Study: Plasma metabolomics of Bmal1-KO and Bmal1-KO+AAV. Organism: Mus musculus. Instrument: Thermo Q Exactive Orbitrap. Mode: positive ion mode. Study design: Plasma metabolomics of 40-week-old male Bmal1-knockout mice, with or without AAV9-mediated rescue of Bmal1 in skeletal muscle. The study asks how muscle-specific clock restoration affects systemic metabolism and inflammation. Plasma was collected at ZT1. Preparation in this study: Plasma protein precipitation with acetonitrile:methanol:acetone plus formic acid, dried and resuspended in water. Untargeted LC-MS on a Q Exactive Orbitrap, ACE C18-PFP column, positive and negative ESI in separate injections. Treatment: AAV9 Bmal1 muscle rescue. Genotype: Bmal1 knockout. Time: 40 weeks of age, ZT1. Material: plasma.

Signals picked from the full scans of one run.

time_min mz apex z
1.29 247.055 4.6e5 1
1.29 237.027 4.0e5 -
1.29 119.519 2.4e5 -
1.29 265.022 2.2e5 -
1.29 128.525 1.9e5 -
1.29 269.037 1.8e5 -
1.29 233.112 1.5e5 -
1.29 226.987 1.4e5 -
1.29 162.013 1.3e5 -
1.29 254.065 4.4e5 1
1.29 110.012 4.2e5 -
1.29 221.050 3.8e5 -
1.29 159.013 3.6e5 -
1.29 170.078 3.6e5 -
1.29 229.045 3.4e5 1
1.29 302.134 1.5e5 -
1.29 227.100 1.2e5 -
1.29 76.040 8.6e5 -
1.29 230.149 8.3e5 1
1.29 174.991 7.2e5 -
1.29 74.024 7.0e5 -
1.29 201.007 4.3e5 -
1.29 219.133 3.6e5 -
1.29 128.986 2.7e5 -
1.29 219.061 2.4e5 -
1.29 153.058 2.0e5 -
1.29 100.040 2.0e5 -
1.29 162.076 1.7e5 -
1.29 142.086 1.2e5 -
1.29 242.149 1.1e5 -
1.30 188.128 2.2e5 -
1.30 236.989 1.4e5 -
1.30 251.991 1.2e5 -
1.30 133.008 1.1e5 -
1.30 157.990 1.0e5 -
1.30 132.025 5.7e5 -
1.30 155.529 2.2e5 -
1.30 141.030 2.1e5 -
1.31 234.989 2.5e5 -
1.31 225.034 1.2e5 -
1.31 324.013 1.2e5 -
1.31 206.031 1.8e5 -
1.31 147.039 1.3e5 -
1.31 223.038 1.2e5 -
1.32 198.097 4.5e5 -
1.32 139.531 2.2e5 -
1.32 180.086 1.8e5 -
1.32 187.985 2.3e5 -
1.32 315.018 2.2e5 -
1.32 111.029 3.0e5 -
1.32 268.051 2.0e5 -
1.32 295.059 1.9e5 -
1.33 185.984 3.4e5 -
1.33 205.987 3.0e5 -
1.33 175.045 2.0e5 -
1.33 203.040 2.0e5 -
1.33 231.987 1.3e5 -
1.33 90.055 7.5e5 -
1.33 173.128 7.4e5 1
1.33 135.003 5.7e5 -
1.33 146.996 2.9e5 -
1.33 226.037 2.6e5 -
1.33 92.013 1.4e5 -
1.33 98.984 1.4e5 -
1.33 99.512 1.1e5 -
1.33 130.525 3.6e5 -
1.33 171.016 2.0e5 -
1.33 125.096 1.9e5 -
1.33 98.512 1.1e5 -
1.34 113.964 2.7e5 -
1.34 262.139 1.6e5 -
1.34 211.034 1.6e5 -
1.34 174.049 1.4e5 -
1.34 168.041 1.4e5 -
1.34 115.964 1.1e5 -
1.34 121.014 1.1e5 -
1.35 171.076 3.5e5 -
1.35 305.146 2.2e5 -
1.35 120.065 1.3e5 -
1.35 275.007 2.2e5 -
1.35 156.076 2.1e5 -
1.35 125.027 1.7e5 -
1.35 318.094 1.6e5 -
1.35 148.060 1.4e5 -
1.36 143.081 2.5e5 -
1.36 110.975 1.5e5 -
1.36 302.120 2.1e5 -
1.36 169.010 1.9e5 -
1.36 273.107 1.5e5 -
1.36 190.992 1.3e5 -
1.37 242.149 4.4e5 1
1.37 170.012 1.7e5 -
1.37 212.102 6.4e5 1
1.37 115.029 3.1e5 -
1.37 179.013 1.9e5 -
1.37 151.018 1.5e5 -
1.37 156.102 1.2e5 -
1.38 140.082 2.5e5 -
1.38 187.107 4.1e5 -
1.39 95.016 7.3e5 -
1.39 101.024 2.0e5 -
1.39 116.998 1.9e5 -
1.40 227.079 1.5e5 -
1.41 211.105 1.6e5 -
1.41 81.070 1.1e5 -
1.41 134.045 5.5e5 1
1.41 176.055 2.4e5 -
1.41 126.091 1.5e5 -
1.41 198.037 2.3e5 -
1.41 152.002 1.3e5 -
1.42 244.111 3.7e5 -
1.42 177.039 2.0e5 -
1.42 131.016 2.3e5 -
1.42 188.022 1.5e5 -
1.42 103.521 5.2e5 -
1.43 227.042 1.3e5 -
1.43 161.044 1.2e5 -
1.43 174.112 1.1e5 -
1.43 211.068 6.2e5 1
1.43 172.060 2.3e5 -
1.43 190.090 1.2e5 -
1.44 133.561 3.6e5 -
1.44 134.057 1.1e5 -
1.44 130.050 2.9e5 -
1.44 122.071 9.9e5 1
1.44 144.048 2.7e5 -
1.44 289.102 1.1e5 -
1.45 244.128 4.8e5 1
1.46 127.050 4.9e5 -
1.46 219.133 4.1e5 1
1.46 148.060 1.5e5 -
1.46 225.048 1.4e5 -
1.46 185.055 5.0e5 1
1.47 188.102 1.4e5 -
1.48 124.039 1.2e5 -
1.48 160.026 3.3e5 2
1.48 171.137 1.2e5 -
1.49 144.528 2.8e5 -
1.49 190.082 1.9e5 -
1.49 218.113 2.6e5 -
1.50 187.144 3.2e5 -
1.50 383.059 1.6e5 -
1.50 157.096 1.2e5 -
1.50 171.039 3.0e5 -
1.50 258.144 2.8e5 -
1.50 213.086 1.8e5 -
1.50 159.065 1.3e5 -
1.51 74.024 2.2e5 -
1.51 213.009 1.4e5 -
1.51 162.075 1.5e5 -
1.51 320.090 1.1e5 -
1.51 70.013 1.8e5 -
1.52 143.959 2.6e5 -
1.52 87.027 2.4e5 -
1.52 212.015 1.4e5 -
1.52 357.139 1.1e5 -
1.52 105.052 1.1e5 -
1.52 90.037 1.1e5 -
1.52 441.122 3.5e5 1
1.52 70.013 1.6e5 -
1.52 276.154 1.4e5 -
1.52 193.021 1.1e5 -
1.52 159.039 1.0e5 -
1.52 247.092 9.8e5 1
1.52 135.044 6.0e5 -
1.52 285.048 3.2e5 1
1.52 134.031 1.8e5 -
1.52 194.022 1.8e5 -
1.52 174.052 1.7e5 -
1.52 188.013 1.4e5 -
1.52 167.106 1.2e5 -
1.52 252.076 1.1e5 -
1.53 105.037 1.5e5 -
1.53 135.101 1.2e5 -
1.53 166.053 2.3e5 -
1.53 111.081 1.2e5 -
1.53 256.128 3.0e5 -
1.53 369.100 1.1e5 -
1.54 199.068 7.5e5 -
1.54 144.957 2.1e5 -
1.54 157.122 1.7e5 -
1.54 151.111 1.7e5 -
1.54 147.029 1.6e5 -
1.54 139.039 1.4e5 -
1.54 183.101 1.3e5 -
1.54 215.042 1.8e5 -
1.54 324.121 2.3e5 -
1.54 182.097 1.3e5 -
1.55 213.027 6.8e5 1
1.55 129.066 4.1e5 -
1.55 219.079 2.8e5 1
1.55 129.054 1.1e5 -
1.56 242.113 1.7e5 -
1.56 128.951 3.5e5 -
1.56 203.102 1.9e5 -
1.57 186.980 1.3e5 -
1.58 157.060 8.4e5 1
1.58 176.055 3.1e5 -
1.58 134.081 1.5e5 -
1.58 125.023 1.4e5 -
